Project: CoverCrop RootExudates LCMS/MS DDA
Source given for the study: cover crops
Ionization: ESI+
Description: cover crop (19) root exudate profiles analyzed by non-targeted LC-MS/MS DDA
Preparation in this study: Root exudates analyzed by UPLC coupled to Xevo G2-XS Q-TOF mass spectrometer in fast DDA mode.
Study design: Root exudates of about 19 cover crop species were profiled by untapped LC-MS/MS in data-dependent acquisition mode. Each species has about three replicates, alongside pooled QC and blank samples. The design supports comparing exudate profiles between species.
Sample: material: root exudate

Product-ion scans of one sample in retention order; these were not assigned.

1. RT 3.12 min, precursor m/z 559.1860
strong (>30%): 221.0917 120.0805 158.0458
medium (5-30%): 270.1590 120.0862 229.1570 259.1065 177.0989 203.0845 114.0708

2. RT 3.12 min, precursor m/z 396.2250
strong (>30%): 100.1136
medium (5-30%): 207.0692 114.0644 128.0717 187.1414 114.0560 83.0863 154.0642 136.0734 296.1156

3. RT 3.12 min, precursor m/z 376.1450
strong (>30%): 294.0981 276.0927 257.1677 358.1733 358.2146 275.1784
medium (5-30%): 275.1656 319.1503 178.1000 259.0759

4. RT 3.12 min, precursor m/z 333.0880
strong (>30%): 188.0715 146.0607
medium (5-30%): 275.1110 225.1035 144.0794 118.0654 159.0888 234.0795 130.0502 252.0911

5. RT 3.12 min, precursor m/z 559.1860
strong (>30%): 221.0970 120.0817 281.1299 158.0495 508.1834 229.1601
medium (5-30%): 214.1246 428.2325 397.1862 263.1405

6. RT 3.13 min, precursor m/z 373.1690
strong (>30%): 212.1288 130.0495 208.0609 168.1393
medium (5-30%): 194.0812 238.0747 164.0699 86.0595 195.0870 100.1124

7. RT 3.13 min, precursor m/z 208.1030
strong (>30%): 109.0388 81.0340 109.0794 108.0444
medium (5-30%): 127.0874 107.0730 134.0592 108.0516 80.0522 120.0847

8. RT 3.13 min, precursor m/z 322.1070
strong (>30%): 229.0849 211.0855 129.0690 167.0811 167.0895 211.0707 149.0243 229.0948 240.0945 247.0952

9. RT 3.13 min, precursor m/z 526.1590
strong (>30%): 285.0836 241.0950 207.0661 258.1200 157.0702 158.0663
medium (5-30%): 96.0563 259.1076 302.1112 140.0470

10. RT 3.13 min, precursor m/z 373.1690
strong (>30%): 212.1297 208.0622 130.0492 168.1389
medium (5-30%): 238.0726 130.0557 97.0294 194.0827 100.1117 212.0916

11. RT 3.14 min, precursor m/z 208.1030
strong (>30%): 109.0408 80.0503
medium (5-30%): 109.0756 127.0863 81.0333 107.0738 55.0544 108.0516 117.0600 134.0583

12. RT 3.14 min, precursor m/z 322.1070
strong (>30%): 167.0857 211.0776 149.0249
medium (5-30%): 229.0959 229.0871 129.0683 168.0905 178.0988 247.0960 212.0792

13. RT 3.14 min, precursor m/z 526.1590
strong (>30%): 285.0840 215.1176 241.0964 302.1113 207.0672 259.1004 140.0525 157.0740 158.0527 258.1220

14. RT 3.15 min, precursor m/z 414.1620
strong (>30%): 184.0739
medium (5-30%): 104.1064
weak (<5%): 369.1414 314.1746 229.1559 224.1412 125.0008 278.1557 86.0935 133.0964

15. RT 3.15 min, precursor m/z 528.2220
strong (>30%): 366.1914
medium (5-30%): 318.1714 367.1909 300.1823 348.1866 300.1565 336.1822 348.1738 272.1613 185.0925

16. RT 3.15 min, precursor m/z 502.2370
strong (>30%): 190.1615 208.1716 370.2208
medium (5-30%): 275.1182 243.1352 484.2509 150.1269 173.1209 150.1358 215.1400

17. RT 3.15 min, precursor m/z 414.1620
strong (>30%): 184.0742 104.1076
medium (5-30%): 314.1716 224.1438 224.1353 86.0966 104.1155 241.1568 303.9336 278.1451

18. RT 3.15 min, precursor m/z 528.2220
strong (>30%): 366.1921 318.1713
medium (5-30%): 348.1771 300.1614 177.1109 367.1912 222.1627 256.1588 348.1924 511.2001

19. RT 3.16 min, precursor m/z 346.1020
strong (>30%): 91.0536 136.0756 119.0510 214.1555 91.0585 272.1469 123.0415 123.0496
medium (5-30%): 114.0658 165.0551

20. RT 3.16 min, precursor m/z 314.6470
strong (>30%): 104.1082 184.0813 233.0947 214.1570 139.1107 76.0512 156.0840 299.1505 112.1101 217.0780

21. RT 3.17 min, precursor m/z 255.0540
strong (>30%): 137.1079 210.0975 228.0655 121.0696 91.0568 130.0342 141.1069 112.1203 211.1320 129.0736

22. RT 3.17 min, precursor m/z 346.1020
strong (>30%): 214.1575 272.1531 91.0541 123.0444 119.0488 311.1029 96.0583 136.0754 315.1985 165.0558

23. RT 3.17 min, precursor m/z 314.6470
strong (>30%): 104.1074 139.1109 184.0762 299.1540 118.0586 104.1124 184.0677 214.1180 109.0655 139.1196

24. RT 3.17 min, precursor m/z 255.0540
strong (>30%): 136.0596 141.1033 210.0891 121.0698 156.0733 160.0404 173.0802 123.0788 209.1114 182.0995

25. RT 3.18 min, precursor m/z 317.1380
strong (>30%): 194.1162 254.1393 236.1043 212.1337
medium (5-30%): 236.0887 159.1119 218.0860 235.1088 217.0838 210.1472

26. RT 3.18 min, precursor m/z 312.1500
strong (>30%): 178.1585 223.1586 166.0845 266.1799
medium (5-30%): 224.1643 178.1691 221.0911 178.0887 231.1013 294.1125

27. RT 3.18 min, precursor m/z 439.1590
strong (>30%): 215.1149 114.0674
medium (5-30%): 96.0553 216.1122 216.1275 207.0647 422.2000 357.0170 170.0959 439.1591

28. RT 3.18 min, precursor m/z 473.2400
strong (>30%): 473.2411 120.0783 86.1000 327.1374 222.1590 456.1567 325.1665 429.2073 429.2260 247.1520

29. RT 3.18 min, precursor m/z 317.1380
strong (>30%): 236.0973 194.1217 210.1499 254.1409 235.0821 137.0809
medium (5-30%): 317.1358 235.1085 212.1349 197.1216

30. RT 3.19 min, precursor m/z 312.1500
strong (>30%): 178.1588 223.1595 178.1671 224.1626
medium (5-30%): 266.1796 166.0822 294.1686 149.0248 266.1916 174.0796

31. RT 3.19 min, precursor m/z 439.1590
strong (>30%): 215.1144 114.0648
medium (5-30%): 114.0729 357.0238 96.0598 207.0706 96.0534 69.0409 242.0622 115.0699

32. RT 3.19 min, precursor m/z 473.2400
strong (>30%): 120.0809 473.2421
medium (5-30%): 229.1202 372.2171 336.1413 171.1070 411.1654 221.1013 335.1470 456.1071

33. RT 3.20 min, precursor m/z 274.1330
strong (>30%): 88.0392 134.0459 116.0343 154.1239 74.0234
medium (5-30%): 200.1295 148.0966 156.1007 229.1264 83.0878

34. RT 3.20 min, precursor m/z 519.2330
strong (>30%): 310.1314 136.0761 120.0820 292.1248 519.2324 182.0844
medium (5-30%): 339.0883 501.2560 164.0680 502.2393

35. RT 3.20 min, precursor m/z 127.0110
strong (>30%): 102.0469 82.0309
medium (5-30%): 109.0407 102.0566 86.0174 75.0214 109.0251 83.0686 125.0202 110.0272

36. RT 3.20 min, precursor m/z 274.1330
strong (>30%): 88.0402 134.0444 116.0352 74.0247
medium (5-30%): 154.1237 69.0706 216.1219 229.1205 200.1277 156.1026

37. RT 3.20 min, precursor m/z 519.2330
strong (>30%): 519.2355 292.1200 325.6595 338.1390 310.1396 310.1249 136.0742 216.0621 234.0782 120.0867

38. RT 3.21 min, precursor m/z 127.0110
strong (>30%): 102.0469 109.0367 109.0284 82.0306
medium (5-30%): 78.0515 77.0384 85.0101 86.0557 86.0215 70.0275

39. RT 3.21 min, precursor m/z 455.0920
strong (>30%): 329.0861 393.1168
medium (5-30%): 395.0937 311.0754 267.0845 185.0441 149.0182 330.0904 395.1126
weak (<5%): 396.1028

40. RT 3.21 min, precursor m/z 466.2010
strong (>30%): 100.1135 466.1966
medium (5-30%): 385.9764 251.9918 253.0632 448.2036 304.1711 382.1826 101.1154 449.3302

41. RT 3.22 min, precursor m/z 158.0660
strong (>30%): 143.0742 115.0552
medium (5-30%): 117.0558 130.0668 115.0617 144.0736 142.0641 116.0656 103.0558 129.0701

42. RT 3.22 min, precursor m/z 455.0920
strong (>30%): 329.0849 395.0963 393.1158
medium (5-30%): 267.0846 311.0756 149.0227 330.0901 185.0441 353.0891
weak (<5%): 394.1212

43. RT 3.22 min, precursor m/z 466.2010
strong (>30%): 100.1120 466.1950 385.9718
medium (5-30%): 149.0327 420.1689 382.1912 89.0759 217.1269 236.0608 83.0890

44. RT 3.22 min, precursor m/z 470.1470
strong (>30%): 453.3462 244.2095 114.0898 213.1950 227.1759 322.2494 340.2577 129.1078 326.2849
medium (5-30%): 147.0771

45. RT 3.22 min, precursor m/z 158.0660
strong (>30%): 143.0743 115.0542
medium (5-30%): 115.0596 142.0663 130.0706 117.0629 130.0643 103.0546 131.0724 91.0549

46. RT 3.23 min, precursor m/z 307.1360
strong (>30%): 225.0950 130.0492 224.0934
medium (5-30%): 226.1057 130.0579 208.0602 134.0603 162.0557 81.0358 168.0302

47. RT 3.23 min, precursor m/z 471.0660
strong (>30%): 454.3440 454.3625 454.2081 396.2144 227.1773 280.1693 292.1774 129.1049 453.3670 209.1754

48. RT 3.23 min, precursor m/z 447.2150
strong (>30%): 201.1243 86.0964
medium (5-30%): 173.1303 229.1211 157.0508 214.1549 99.0159 348.1173 215.1052 116.0674

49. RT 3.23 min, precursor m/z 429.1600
strong (>30%): 273.0957
medium (5-30%): 429.1566 114.0902 197.0875 86.0977 241.1925 129.1043 298.1611 411.1886 208.0645

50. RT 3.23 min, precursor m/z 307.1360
strong (>30%): 225.0968 130.0501 134.0612 162.0591
medium (5-30%): 224.0917 208.0677 212.1284 226.1080 208.0558 136.0738

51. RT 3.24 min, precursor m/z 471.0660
strong (>30%): 454.3602 227.1721 340.1703 213.2011 229.1634 144.0676 177.0980 341.2632 114.0915 190.0911

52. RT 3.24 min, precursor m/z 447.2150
strong (>30%): 201.1250 86.0975
medium (5-30%): 229.1164 114.0611 173.1293 157.0502 411.1973 219.1355 160.0802 156.1017

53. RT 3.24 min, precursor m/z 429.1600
strong (>30%): 273.0956
medium (5-30%): 114.0910 241.1909 412.2002 197.0883 268.1852 213.1682 353.1548 116.0719 226.1543

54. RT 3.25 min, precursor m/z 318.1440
strong (>30%): 236.0946
medium (5-30%): 137.0742 218.0784 237.0888 190.0916 273.1330 237.1033 190.1013 197.1325 197.1228

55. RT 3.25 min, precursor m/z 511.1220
strong (>30%): 317.0847
medium (5-30%): 379.1118 318.0881 349.1398 217.0443 467.2260 267.1506 235.1451 215.1151 207.0737

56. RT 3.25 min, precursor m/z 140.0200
strong (>30%): 113.0393 115.0564
medium (5-30%): 114.0463 113.0485 114.0374 114.0307 95.0581 99.0131
weak (<5%): 63.0227 95.0634

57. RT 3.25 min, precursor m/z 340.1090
strong (>30%): 120.0801 130.0674 120.0858 176.0717 323.1979
medium (5-30%): 172.0798 218.0872 112.1121 149.0201 139.1238

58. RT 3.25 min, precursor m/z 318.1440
strong (>30%): 236.1025 236.0899
medium (5-30%): 218.0820 197.1207 237.1093 210.1385 136.0787 237.0951 188.0723 137.0710

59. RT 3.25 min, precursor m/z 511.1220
strong (>30%): 317.0869
medium (5-30%): 440.1940 318.0858 235.1427 349.1522 379.1006 494.2664 345.2163 217.0497 305.1529

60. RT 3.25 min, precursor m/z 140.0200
strong (>30%): 113.0391 115.0553 114.0331
medium (5-30%): 114.0448 95.0666 80.9742 62.0206 95.0591 81.0465
weak (<5%): 98.0026
